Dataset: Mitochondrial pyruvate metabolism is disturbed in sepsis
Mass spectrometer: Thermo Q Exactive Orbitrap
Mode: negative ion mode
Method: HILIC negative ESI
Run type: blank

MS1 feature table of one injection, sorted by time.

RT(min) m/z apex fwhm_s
31.44 628.363 1.2e6 16
31.44 510.416 1.1e6 14
31.45 341.279 5.1e6 13
31.45 340.303 2.7e6 15
31.46 411.322 5.2e6 19
31.46 393.293 1.4e6 11
31.47 556.434 7.2e6 19
31.47 494.368 3.3e6 12
31.47 757.612 1.8e6 11
31.47 559.408 1.5e6 14
31.48 339.300 1.4e7 14
31.48 170.119 1.1e7 19
31.48 363.276 2.2e6 14
31.48 281.239 1.3e6 13
31.49 493.364 1.0e7 13
31.49 467.349 6.7e6 53
31.49 433.319 5.4e6 21
31.49 455.421 5.4e6 39
31.49 396.311 2.5e6 13
31.49 534.385 1.6e6 14
31.49 533.392 1.5e6 15
31.49 443.304 1.3e6 15
31.49 625.523 1.2e6 11
31.50 87.009 6.0e6 16
31.51 611.508 5.0e6 11
31.52 407.327 4.9e6 74
31.52 413.337 3.0e6 27
31.52 408.311 2.7e6 14
31.52 468.352 1.8e6 40
31.52 441.405 1.7e6 14
31.52 510.428 1.7e6 20
31.52 482.396 1.5e6 23
31.52 477.369 1.2e6 166
31.53 331.226 2.4e6 12
31.53 312.253 1.8e6 14
31.54 518.370 1.2e6 15
31.56 338.288 2.1e6 25
31.57 296.294 1.3e6 13
31.58 469.437 6.6e6 11
31.58 462.333 5.4e6 13
